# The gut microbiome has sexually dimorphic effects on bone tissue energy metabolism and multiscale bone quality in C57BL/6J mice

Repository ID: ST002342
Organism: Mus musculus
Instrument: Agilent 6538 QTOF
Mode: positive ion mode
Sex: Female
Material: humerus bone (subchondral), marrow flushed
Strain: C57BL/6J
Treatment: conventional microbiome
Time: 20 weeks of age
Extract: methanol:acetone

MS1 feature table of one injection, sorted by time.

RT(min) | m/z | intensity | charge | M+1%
2.50 | 134.113 | 7.5e3 | - | -
2.50 | 753.826 | 7.1e3 | - | -
2.50 | 821.808 | 5.7e3 | - | -
2.53 | 566.855 | 8.2e3 | - | -
2.53 | 328.917 | 7.7e3 | - | -
2.53 | 345.902 | 7.7e3 | - | -
2.53 | 668.844 | 6.4e3 | - | -
2.53 | 923.780 | 5.8e3 | - | -
2.55 | 104.470 | 6.3e3 | - | -
2.62 | 539.262 | 6.4e3 | - | -
2.62 | 736.831 | 5.9e3 | - | -
2.64 | 515.882 | 7.4e3 | - | -
2.64 | 1021.617 | 6.7e3 | - | -
2.64 | 104.499 | 6.4e3 | - | -
2.64 | 212.997 | 6.1e3 | - | -
2.66 | 362.924 | 7.6e3 | - | -
2.71 | 242.922 | 7.5e3 | - | -
2.82 | 259.909 | 7.2e3 | - | -
2.82 | 132.075 | 5.7e3 | - | -
2.87 | 104.374 | 7.3e3 | - | -
2.87 | 212.951 | 6.1e3 | - | -
2.91 | 453.164 | 7.5e3 | - | -
2.98 | 217.103 | 6.3e3 | - | -
3.03 | 147.087 | 6.5e3 | - | -
3.05 | 508.782 | 6.1e3 | - | -
3.12 | 425.131 | 7.9e3 | - | -
3.14 | 1033.615 | 7.9e3 | - | -
3.14 | 1017.643 | 7.1e3 | - | -
3.14 | 526.330 | 5.9e3 | - | -
3.14 | 104.431 | 5.8e3 | - | -
3.14 | 104.492 | 4.4e3 | - | -
3.18 | 500.236 | 8.0e3 | - | -
3.18 | 252.987 | 6.3e3 | - | -
3.23 | 329.024 | 7.1e3 | - | -
3.23 | 205.063 | 6.7e3 | - | -
3.23 | 449.021 | 4.8e3 | - | -
3.25 | 122.160 | 5.4e3 | - | -
3.25 | 104.520 | 4.4e3 | - | -
3.27 | 104.360 | 8.0e3 | - | -
3.34 | 1077.643 | 4.9e3 | - | -
3.34 | 282.043 | 4.8e3 | - | -
3.39 | 609.244 | 5.7e3 | - | -
3.41 | 139.100 | 6.6e3 | - | -
3.46 | 259.909 | 7.4e3 | - | -
3.48 | 595.349 | 7.8e3 | - | -
3.48 | 328.059 | 7.3e3 | - | -
3.48 | 611.323 | 5.7e3 | - | -
3.50 | 104.342 | 7.1e3 | - | -
3.50 | 306.078 | 6.1e3 | - | -
3.52 | 604.318 | 6.5e3 | - | -
3.52 | 583.873 | 5.5e3 | - | -
3.52 | 588.841 | 5.3e3 | - | -
3.52 | 131.959 | 5.1e3 | - | -
3.57 | 362.924 | 8.0e3 | - | -
3.57 | 107.070 | 7.4e3 | - | -
3.57 | 606.320 | 5.2e3 | 2 | 79
3.57 | 624.846 | 4.8e3 | - | -
3.57 | 103.998 | 3.9e3 | - | -
3.59 | 200.950 | 7.8e3 | - | -
3.59 | 453.164 | 7.3e3 | - | -
3.59 | 420.882 | 5.2e3 | - | -
3.59 | 692.827 | 5.0e3 | - | -
3.59 | 582.856 | 4.5e3 | - | -
3.62 | 598.833 | 7.9e3 | - | -
3.62 | 430.908 | 7.3e3 | - | -
3.62 | 174.934 | 5.8e3 | - | -
3.62 | 378.897 | 5.6e3 | - | -
3.62 | 352.897 | 5.5e3 | - | -
3.62 | 608.866 | 4.3e3 | - | -
3.62 | 718.835 | 3.9e3 | - | -
3.62 | 174.143 | 3.6e3 | - | -
3.64 | 258.896 | 7.0e3 | - | -
3.64 | 653.267 | 5.9e3 | - | -
3.64 | 488.867 | 4.4e3 | - | -
3.66 | 625.350 | 6.5e3 | 2 | 90
3.68 | 106.062 | 5.2e3 | - | -
3.68 | 176.141 | 5.0e3 | - | -
3.71 | 218.915 | 7.8e3 | - | -
3.71 | 617.357 | 6.6e3 | - | -
3.71 | 610.352 | 5.4e3 | - | -
3.75 | 222.864 | 5.7e3 | - | -
3.75 | 224.862 | 4.1e3 | - | -
3.75 | 151.126 | 3.4e3 | - | -
3.77 | 723.486 | 2.7e3 | - | -
3.82 | 184.089 | 5.7e3 | - | -
3.82 | 1165.695 | 4.6e3 | - | -
3.84 | 604.318 | 7.0e3 | - | -
3.84 | 200.064 | 6.0e3 | - | -
3.84 | 264.844 | 3.8e3 | - | -
3.87 | 234.891 | 7.2e3 | - | -
3.89 | 681.323 | 5.9e3 | - | -
3.89 | 636.409 | 5.8e3 | - | -
3.89 | 697.292 | 3.9e3 | - | -
3.91 | 104.428 | 7.9e3 | - | -
3.91 | 104.442 | 7.8e3 | - | -
3.91 | 105.168 | 4.9e3 | - | -
3.91 | 104.609 | 4.6e3 | - | -
3.91 | 426.825 | 4.0e3 | - | -
3.91 | 104.958 | 3.8e3 | - | -
3.91 | 116.887 | 3.8e3 | - | -
